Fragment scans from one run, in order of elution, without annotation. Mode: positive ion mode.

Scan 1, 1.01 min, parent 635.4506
* [129.054,10]
* [197.117,5]
* [237.117,5]
* [240.085,7]
* [295.190,12]
* [296.189,13]
* [341.267,9]
* [363.251,17]
* [430.917,9]
* [507.206,10]
* [509.309,61]
* [510.308,25]
* [567.352,8]
* [568.361,7]
* [633.433,7]
* [635.449,999]

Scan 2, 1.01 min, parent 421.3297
* [251.046,9]
* [288.927,9]
* [421.330,999]

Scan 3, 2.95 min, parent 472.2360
* [125.062,60]
* [135.116,63]
* [147.113,66]
* [151.074,68]
* [155.069,159]
* [156.074,76]
* [159.118,85]
* [167.068,64]
* [264.193,76]
* [291.195,298]
* [305.211,410]
* [306.214,81]
* [371.152,77]
* [385.169,76]
* [390.262,69]
* [402.197,241]
* [403.193,108]
* [472.236,999]

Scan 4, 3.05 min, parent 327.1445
* [107.050,93]
* [168.921,94]
* [213.075,177]
* [223.095,186]
* [290.181,105]
* [293.173,55]
* [310.187,79]
* [327.145,999]

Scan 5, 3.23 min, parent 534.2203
* [126.093,78]
* [153.053,202]
* [154.061,92]
* [155.070,67]
* [163.074,75]
* [165.091,72]
* [167.068,71]
* [168.079,409]
* [169.084,68]
* [181.124,65]
* [197.082,75]
* [209.082,67]
* [223.098,179]
* [230.158,61]
* [238.177,67]
* [239.146,84]
* [250.180,68]
* [534.221,999]

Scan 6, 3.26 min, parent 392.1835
* [149.025,85]
* [149.054,63]
* [155.075,75]
* [158.152,69]
* [160.087,60]
* [170.105,90]
* [258.149,151]
* [267.114,83]
* [273.224,115]
* [305.116,57]
* [313.179,58]
* [315.151,115]
* [333.809,85]
* [374.172,74]
* [374.222,78]
* [376.250,75]
* [390.213,78]
* [392.183,999]

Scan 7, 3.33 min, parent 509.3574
* [123.082,63]
* [127.074,275]
* [132.101,37]
* [140.104,54]
* [158.117,120]
* [159.120,56]
* [160.118,34]
* [168.050,51]
* [168.090,37]
* [396.272,224]
* [396.316,53]
* [397.278,46]
* [507.270,65]
* [509.356,999]

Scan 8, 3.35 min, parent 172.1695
* [116.107,191]
* [172.169,999]

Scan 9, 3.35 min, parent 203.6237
* [125.059,430]
* [137.061,265]
* [139.036,949]
* [142.068,999]
* [149.060,819]
* [149.102,277]
* [157.099,392]
* [170.099,653]
* [176.073,242]

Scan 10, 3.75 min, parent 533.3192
* [100.111,54]
* [190.087,36]
* [292.188,130]
* [327.222,69]
* [402.230,32]
* [405.272,48]
* [420.236,737]
* [421.240,176]
* [422.250,52]
* [533.318,999]

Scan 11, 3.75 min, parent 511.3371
* [132.102,214]
* [175.144,97]
* [185.131,57]
* [203.145,103]
* [221.157,60]
* [224.202,89]
* [234.186,76]
* [236.131,74]
* [252.196,184]
* [311.197,67]
* [334.237,70]
* [352.250,104]
* [380.243,190]
* [381.255,96]
* [475.322,89]
* [493.324,999]
* [494.331,309]
* [511.337,610]

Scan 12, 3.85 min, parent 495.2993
* [223.101,33]
* [235.101,311]
* [236.104,46]
* [241.111,41]
* [253.111,322]
* [254.114,57]
* [267.126,245]
* [268.119,61]
* [269.119,90]
* [271.122,409]
* [272.123,72]
* [285.138,570]
* [286.141,84]
* [289.132,41]
* [303.147,363]
* [304.150,86]
* [493.279,98]
* [495.299,999]

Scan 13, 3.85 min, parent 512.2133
* [178.978,125]
* [179.052,141]
* [207.084,103]
* [213.020,106]
* [251.071,532]
* [252.081,126]
* [269.084,999]
* [270.086,138]
* [283.097,282]
* [284.106,164]
* [285.100,143]
* [287.160,300]
* [301.109,679]
* [302.111,232]
* [303.109,158]
* [479.244,542]
* [480.250,160]
* [512.215,232]

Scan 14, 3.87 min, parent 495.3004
* [235.100,202]
* [236.103,25]
* [241.112,19]
* [253.112,411]
* [254.115,63]
* [255.123,20]
* [267.127,242]
* [268.125,20]
* [269.118,22]
* [271.121,273]
* [272.126,59]
* [273.136,20]
* [285.138,527]
* [286.141,68]
* [289.130,33]
* [303.148,294]
* [304.152,38]
* [495.300,999]

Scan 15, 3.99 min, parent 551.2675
* [95.050,22]
* [158.116,50]
* [179.074,21]
* [186.111,157]
* [187.120,20]
* [235.165,59]
* [251.162,999]
* [252.165,97]
* [285.139,24]
* [291.192,34]
* [293.170,39]
* [325.198,374]
* [326.201,20]
* [347.195,86]
* [348.199,26]

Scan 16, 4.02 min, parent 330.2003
* [95.049,39]
* [105.069,118]
* [131.086,42]
* [133.103,106]
* [149.094,41]
* [159.121,37]
* [166.129,45]
* [182.150,62]
* [251.161,999]
* [252.169,168]
* [255.178,47]
* [274.206,77]
* [292.220,104]
* [301.114,53]
* [315.202,35]
* [328.205,600]
* [330.199,272]

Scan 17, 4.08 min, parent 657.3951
* [211.144,37]
* [235.165,98]
* [267.137,31]
* [277.162,30]
* [291.194,36]
* [293.171,60]
* [295.164,53]
* [323.161,30]
* [325.198,369]
* [325.259,63]
* [326.204,65]
* [329.175,44]
* [355.189,999]
* [355.390,46]
* [356.190,237]
* [357.194,38]
* [655.342,34]

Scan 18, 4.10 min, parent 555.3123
* [133.104,45]
* [151.040,52]
* [158.119,59]
* [186.113,65]
* [187.111,46]
* [235.163,103]
* [251.162,999]
* [252.163,163]
* [275.155,46]
* [291.191,64]
* [303.145,60]
* [325.197,268]
* [326.198,70]
* [353.126,65]
* [555.312,197]

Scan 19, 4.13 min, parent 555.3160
* [151.037,222]
* [153.130,79]
* [172.098,65]
* [186.115,60]
* [251.162,999]
* [252.165,196]
* [254.096,104]
* [325.200,900]
* [326.201,159]
* [327.190,49]
* [360.193,48]
* [361.201,57]
* [555.310,210]

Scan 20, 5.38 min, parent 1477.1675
* [223.149,73]
* [241.157,49]
* [283.167,29]
* [297.182,37]
* [425.100,29]
* [485.118,48]
* [541.237,40]
* [609.132,225]
* [610.131,88]
* [669.152,775]
* [670.159,318]
* [671.154,41]
* [746.117,33]
* [749.079,942]
* [750.078,223]
* [751.078,999]
* [752.079,274]
* [753.087,42]

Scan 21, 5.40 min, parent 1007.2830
* [223.148,173]
* [279.193,214]
* [297.186,86]
* [301.180,91]
* [399.211,101]
* [421.198,107]
* [425.100,100]
* [481.218,278]
* [482.221,96]
* [485.116,107]
* [609.132,439]
* [610.137,107]
* [669.151,401]
* [670.156,197]
* [749.079,999]
* [750.085,299]
* [751.079,812]
* [752.078,331]

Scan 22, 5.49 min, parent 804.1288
* [211.147,453]
* [221.133,656]
* [235.148,427]
* [237.162,500]
* [239.144,711]
* [253.160,420]
* [277.157,485]
* [279.172,569]
* [295.169,637]
* [296.178,495]
* [317.071,416]
* [355.187,433]
* [484.993,746]
* [486.993,839]
* [545.017,456]
* [547.023,544]
* [667.140,466]
* [727.160,999]

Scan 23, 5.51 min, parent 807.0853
* [221.133,212]
* [235.148,412]
* [236.155,349]
* [239.143,631]
* [253.158,317]
* [254.164,200]
* [278.165,303]
* [279.173,272]
* [295.169,348]
* [296.176,289]
* [313.179,230]
* [355.191,215]
* [423.082,205]
* [486.994,223]
* [667.137,211]
* [727.158,780]
* [728.162,269]
* [807.085,999]

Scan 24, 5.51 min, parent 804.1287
* [221.133,510]
* [235.148,806]
* [236.156,468]
* [239.144,650]
* [277.158,385]
* [278.166,443]
* [279.174,576]
* [295.170,349]
* [318.078,348]
* [363.063,282]
* [484.997,546]
* [486.994,714]
* [503.006,308]
* [505.005,276]
* [545.016,482]
* [547.015,462]
* [607.039,477]
* [727.157,999]

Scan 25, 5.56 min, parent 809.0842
* [235.149,222]
* [236.153,159]
* [239.143,262]
* [277.159,190]
* [278.161,169]
* [295.172,410]
* [296.181,263]
* [313.181,174]
* [355.191,181]
* [356.194,152]
* [423.082,165]
* [539.224,203]
* [667.138,240]
* [727.159,835]
* [728.158,251]
* [729.168,163]
* [807.083,503]
* [809.083,999]

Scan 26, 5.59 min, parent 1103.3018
* [295.171,104]
* [317.210,999]
* [318.212,281]
* [319.215,63]
* [338.189,83]
* [415.214,74]
* [465.096,71]
* [479.202,62]
* [539.223,95]
* [607.116,59]
* [667.134,286]
* [668.142,102]
* [727.159,275]
* [728.169,96]
* [807.083,407]
* [808.090,226]
* [809.086,496]
* [810.087,236]

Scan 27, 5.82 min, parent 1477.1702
* [223.147,60]
* [241.159,47]
* [379.186,37]
* [421.199,104]
* [425.098,103]
* [467.105,50]
* [481.219,54]
* [485.122,43]
* [549.111,116]
* [609.130,213]
* [669.152,365]
* [670.156,161]
* [749.080,999]
* [750.083,319]
* [751.076,983]
* [752.079,266]
* [753.083,58]
* [1477.170,52]

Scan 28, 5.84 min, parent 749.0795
* [169.100,126]
* [195.114,205]
* [222.140,144]
* [223.147,417]
* [224.148,152]
* [241.158,265]
* [279.172,204]
* [280.180,175]
* [297.186,170]
* [361.177,162]
* [407.083,158]
* [421.198,500]
* [422.203,226]
* [425.096,185]
* [549.036,155]
* [669.153,359]
* [670.152,114]
* [749.079,999]

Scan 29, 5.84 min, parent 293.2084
* [163.113,81]
* [179.143,125]
* [221.149,42]
* [277.215,146]
* [278.217,51]
* [293.208,999]

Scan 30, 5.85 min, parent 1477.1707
* [421.200,121]
* [467.110,60]
* [481.219,53]
* [485.123,56]
* [542.241,49]
* [549.105,119]
* [609.131,168]
* [610.128,41]
* [647.184,38]
* [669.154,356]
* [670.152,136]
* [749.080,876]
* [750.084,259]
* [751.077,999]
* [752.080,299]
* [753.078,83]
* [1475.176,43]
* [1477.178,57]

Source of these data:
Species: Cyanobacteria
Instrument: maXis
Data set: Cyanobacteria Plate 32 33 34
Tags: cyanobacterial extracts
Repository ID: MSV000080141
